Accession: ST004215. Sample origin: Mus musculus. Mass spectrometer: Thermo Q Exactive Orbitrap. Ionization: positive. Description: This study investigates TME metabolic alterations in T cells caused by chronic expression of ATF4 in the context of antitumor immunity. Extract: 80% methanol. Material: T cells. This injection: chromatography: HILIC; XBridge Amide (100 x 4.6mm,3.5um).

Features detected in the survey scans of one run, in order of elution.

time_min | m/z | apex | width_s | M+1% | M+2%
12.89 | 146.1589 | 6.2e4 | 15 | - | -
12.89 | 248.9122 | 6.2e4 | 24 | - | -
12.89 | 104.1070 | 6.0e4 | 110 | - | -
12.89 | 243.2428 | 5.6e4 | 13 | - | -
12.89 | 270.8941 | 5.6e4 | 23 | - | -
12.89 | 250.8914 | 3.9e4 | 32 | - | -
12.89 | 153.0636 | 3.4e4 | 39 | - | -
12.92 | 168.9458 | 4.7e5 | 23 | - | -
12.92 | 129.1386 | 3.8e5 | 30 | - | -
12.92 | 274.9359 | 2.1e5 | 22 | - | -
12.92 | 222.0048 | 2.0e5 | 23 | - | -
12.92 | 164.9299 | 1.6e5 | 49 | - | -
12.92 | 380.9000 | 1.2e5 | 17 | - | -
12.92 | 82.0525 | 1.0e5 | 341 | - | -
12.92 | 358.9178 | 8.6e4 | 18 | - | -
12.92 | 589.9225 | 8.5e4 | 25 | - | -
12.92 | 285.1553 | 6.9e4 | 29 | - | -
12.92 | 611.9034 | 6.3e4 | 23 | - | -
12.92 | 186.9120 | 6.1e4 | 32 | - | -
12.92 | 73.0841 | 5.7e4 | 412 | - | -
12.92 | 189.1788 | 5.4e4 | 105 | - | -
12.92 | 94.0525 | 5.2e4 | 127 | - | -
12.92 | 236.1221 | 4.6e4 | 35 | - | -
12.92 | 332.8941 | 4.0e4 | 25 | - | -
12.92 | 288.9307 | 3.9e4 | 12 | - | -
12.92 | 231.1123 | 3.8e4 | 517 | - | -
12.94 | 181.0282 | 2.9e5 | 69 | - | -
12.94 | 222.0547 | 1.1e5 | 34 | - | -
12.94 | 589.9917 | 5.8e4 | 24 | - | -
12.94 | 631.0184 | 4.4e4 | 24 | - | -
12.94 | 274.9099 | 4.4e4 | 20 | - | -
12.94 | 653.8873 | 4.3e4 | 13 | - | -
12.97 | 570.9976 | 1.8e5 | 27 | 23 | 20
12.97 | 133.0990 | 1.5e5 | 25 | - | -
12.97 | 241.0492 | 1.4e5 | 51 | - | -
12.97 | 567.9406 | 1.0e5 | 25 | - | -
12.97 | 428.0360 | 9.2e4 | 49 | - | -
12.97 | 132.0843 | 7.6e4 | 22 | - | -
13.00 | 122.9455 | 1.3e5 | 74 | - | -
13.00 | 229.1907 | 9.6e4 | 15 | - | -
13.00 | 82.0481 | 7.1e4 | 221 | - | -
13.00 | 426.0068 | 5.1e4 | 22 | - | -
13.00 | 312.8915 | 4.6e4 | 35 | - | -
13.00 | 305.0002 | 3.6e4 | 17 | - | -
13.00 | 296.0638 | 3.0e4 | 30 | - | -
13.03 | 78.9556 | 2.7e5 | 78 | - | -
13.03 | 239.2478 | 2.6e4 | 18 | - | -
13.06 | 404.0246 | 1.1e5 | 25 | - | -
13.06 | 178.1338 | 2.8e4 | 13 | - | -
13.06 | 85.0841 | 2.7e4 | 12 | - | -
13.08 | 545.9587 | 1.1e5 | 29 | - | -
13.08 | 217.1043 | 7.7e4 | 51 | - | -
13.08 | 106.0863 | 6.5e4 | 163 | - | -
13.08 | 207.1126 | 4.6e4 | 110 | - | -
13.11 | 183.9745 | 1.0e5 | 50 | - | -
13.11 | 200.0228 | 8.0e4 | 64 | - | -
13.11 | 278.0630 | 5.6e4 | 29 | - | -
13.14 | 188.1755 | 4.4e5 | 236 | - | -
13.14 | 115.1230 | 3.6e5 | 20 | - | -
13.14 | 146.1603 | 5.8e4 | 24 | - | -
13.14 | 283.0185 | 3.7e4 | 27 | - | -
13.14 | 110.0964 | 3.6e4 | 20 | - | -
13.14 | 422.0353 | 3.3e4 | 51 | - | -
13.14 | 133.0605 | 3.2e4 | 185 | - | -
13.14 | 200.1391 | 2.6e4 | 24 | - | -
13.14 | 224.9508 | 2.0e4 | 15 | - | -
13.17 | 133.0989 | 1.3e5 | 12 | - | -
13.17 | 226.1547 | 9.0e4 | 444 | - | -
13.17 | 162.0758 | 7.3e4 | 410 | - | -
13.17 | 213.1595 | 4.5e4 | 313 | - | -
13.17 | 66.0339 | 2.8e4 | 145 | - | -
13.20 | 272.1502 | 3.2e4 | 189 | - | -
13.20 | 166.0935 | 2.4e4 | 8 | - | -
13.20 | 176.1028 | 2.1e4 | 15 | - | -
13.22 | 106.0499 | 1.0e5 | 354 | - | -
13.22 | 184.9198 | 8.2e4 | 42 | - | -
13.22 | 159.1683 | 6.5e4 | 162 | - | -
13.22 | 144.9841 | 2.9e4 | 15 | - | -
13.22 | 261.0368 | 2.8e4 | 29 | - | -
13.25 | 132.0971 | 4.3e5 | 61 | - | -
13.25 | 268.1037 | 1.4e5 | 436 | - | -
13.25 | 550.9215 | 1.4e5 | 29 | - | -
13.25 | 572.9028 | 6.5e4 | 27 | - | -
13.25 | 523.9853 | 4.6e4 | 15 | - | -
13.25 | 173.0782 | 4.1e4 | 112 | - | -
13.25 | 199.0388 | 2.5e4 | 17 | - | -
13.28 | 102.0662 | 3.1e4 | 472 | - | -
13.28 | 215.1752 | 3.0e4 | 265 | - | -
13.28 | 224.1390 | 2.8e4 | 27 | - | -
13.31 | 257.2332 | 3.0e4 | 29 | - | -
13.34 | 444.0308 | 2.4e5 | 27 | - | -
13.34 | 142.9480 | 1.9e5 | 100 | - | -
13.34 | 466.0127 | 7.6e4 | 39 | - | -
13.34 | 138.9383 | 3.3e4 | 34 | - | -
13.37 | 487.9944 | 2.6e4 | 17 | - | -
13.39 | 146.1708 | 3.9e4 | 37 | - | -
13.42 | 132.1188 | 8.8e4 | 39 | - | -
13.45 | 243.2064 | 1.2e5 | 20 | - | -
13.45 | 445.0340 | 2.3e4 | 17 | - | -
13.48 | 528.9395 | 3.7e5 | 15 | 8 | -
13.48 | 484.9747 | 3.3e5 | 17 | 13 | -
13.48 | 519.0284 | 1.5e5 | 15 | - | -
13.48 | 522.9312 | 1.3e5 | 17 | - | -
13.48 | 342.1805 | 3.4e4 | 78 | - | -
13.48 | 588.8761 | 2.6e4 | 34 | - | -
13.48 | 230.1578 | 2.5e4 | 24 | - | -
13.48 | 110.0713 | 2.3e4 | 14 | - | -
13.51 | 744.0806 | 7.5e4 | 17 | - | -
13.51 | 523.9682 | 7.1e4 | 20 | - | -
13.51 | 427.0943 | 6.6e4 | 17 | - | -
13.51 | 132.1140 | 5.4e4 | 61 | - | -
13.51 | 566.8947 | 4.2e4 | 37 | - | -
13.51 | 153.0654 | 2.3e4 | 14 | - | -
13.51 | 146.0922 | 2.2e4 | 39 | - | -
13.53 | 547.9714 | 7.7e4 | 17 | - | -
13.53 | 564.9970 | 6.7e4 | 15 | - | -
13.53 | 166.0517 | 3.7e4 | 61 | - | -
13.53 | 583.9913 | 3.1e4 | 20 | - | -
13.53 | 218.1496 | 2.8e4 | 31 | - | -
13.53 | 129.0740 | 2.6e4 | 31 | - | -
13.56 | 635.1398 | 2.5e5 | 15 | 26 | 13
13.56 | 615.1543 | 1.4e5 | 15 | 23 | -
13.56 | 544.9136 | 9.1e4 | 19 | - | -
13.56 | 132.1138 | 4.5e4 | 37 | - | -
13.56 | 569.9526 | 3.5e4 | 15 | - | -
13.56 | 467.9963 | 2.9e4 | 20 | - | -
13.56 | 176.1180 | 2.1e4 | 12 | - | -
13.56 | 274.2738 | 2.0e4 | 15 | - | -
13.56 | 231.2178 | 2.0e4 | 22 | - | -
13.59 | 180.0766 | 2.4e4 | 15 | - | -
13.62 | 166.0815 | 1.1e5 | 12 | - | -
13.62 | 657.1217 | 8.6e4 | 17 | 34 | -
13.62 | 199.1439 | 8.0e4 | 623 | - | -
13.62 | 124.0758 | 2.5e4 | 49 | - | -
13.65 | 614.1604 | 3.9e5 | 15 | - | -
13.65 | 679.1025 | 5.2e4 | 15 | - | -
13.65 | 651.1134 | 3.9e4 | 14 | - | -
13.65 | 170.0923 | 3.2e4 | 289 | - | -
13.65 | 673.0950 | 2.3e4 | 12 | - | -
13.68 | 118.0826 | 9.7e4 | 22 | - | -
13.68 | 205.0969 | 4.6e4 | 168 | - | -
13.70 | 118.0818 | 1.1e5 | 56 | - | -
13.70 | 166.0788 | 4.1e4 | 112 | - | -
13.70 | 67.0292 | 3.4e4 | 264 | - | -
13.70 | 343.2334 | 2.6e4 | 14 | - | -
13.70 | 197.0919 | 2.5e4 | 17 | - | -
13.70 | 175.1188 | 2.1e4 | 20 | - | -
13.73 | 247.1662 | 4.8e4 | 122 | - | -
13.73 | 139.0974 | 4.1e4 | 80 | - | -
13.73 | 201.1233 | 2.9e4 | 29 | - | -
13.76 | 132.0839 | 1.0e5 | 41 | - | -
13.76 | 84.0574 | 3.3e4 | 100 | - | -
13.76 | 132.0775 | 2.9e4 | 31 | - | -
13.76 | 217.1545 | 2.7e4 | 36 | - | -
13.79 | 94.0651 | 4.4e4 | 37 | - | -
13.79 | 189.1021 | 2.8e4 | 24 | - | -
13.79 | 172.1078 | 2.4e4 | 27 | - | -
13.79 | 174.1317 | 2.3e4 | 17 | - | -
13.79 | 153.0642 | 2.3e4 | 26 | - | -
13.79 | 200.1392 | 2.2e4 | 58 | - | -
13.82 | 271.2376 | 3.3e5 | 22 | - | -
13.82 | 202.8859 | 3.4e4 | 228 | - | -
13.82 | 226.9302 | 2.5e4 | 29 | - | -
13.82 | 136.0866 | 2.4e4 | 37 | - | -
13.82 | 274.2737 | 2.3e4 | 31 | - | -
13.85 | 219.1853 | 3.6e4 | 78 | - | -
13.85 | 262.9066 | 3.3e4 | 39 | - | -
13.85 | 152.0816 | 2.4e4 | 70 | - | -
13.85 | 120.1018 | 2.2e4 | 15 | - | -
13.88 | 89.1073 | 5.0e5 | 17 | - | -
13.88 | 136.9399 | 1.7e5 | 262 | - | -
13.88 | 148.0868 | 2.4e4 | 12 | - | -
13.90 | 240.9246 | 2.4e4 | 17 | - | -
13.90 | 230.1579 | 2.2e4 | 19 | - | -
13.93 | 168.0920 | 2.0e4 | 19 | - | -
13.96 | 257.2221 | 1.6e5 | 26 | - | -
13.96 | 133.0792 | 5.1e4 | 76 | - | -
13.96 | 272.2408 | 5.1e4 | 27 | - | -
13.99 | 141.1387 | 2.4e4 | 14 | - | -
13.99 | 140.0702 | 2.1e4 | 19 | - | -
14.02 | 132.1195 | 8.1e4 | 31 | - | -
14.02 | 252.1087 | 2.4e4 | 53 | - | -
14.02 | 118.1006 | 2.1e4 | 61 | - | -
14.05 | 118.0819 | 8.7e4 | 34 | - | -
14.05 | 156.0654 | 2.3e4 | 60 | - | -
14.05 | 101.1073 | 2.0e4 | 17 | - | -
14.07 | 258.2253 | 2.1e4 | 20 | - | -
14.10 | 527.9569 | 9.0e4 | 17 | - | -
14.10 | 521.9474 | 6.6e4 | 22 | - | -
14.10 | 549.9378 | 4.5e4 | 17 | - | -
14.10 | 543.9304 | 4.1e4 | 24 | - | -
14.10 | 132.1427 | 3.8e4 | 87 | - | -
14.10 | 211.1075 | 3.4e4 | 77 | - | -
14.10 | 565.9104 | 3.0e4 | 17 | - | -
14.10 | 200.8938 | 2.3e4 | 14 | - | -
14.13 | 505.9739 | 2.6e5 | 17 | 9 | -
14.13 | 501.0179 | 1.9e5 | 17 | - | -
14.13 | 393.2852 | 5.7e4 | 201 | - | -
14.13 | 546.9859 | 4.8e4 | 15 | - | -
14.13 | 114.0661 | 4.3e4 | 179 | - | -
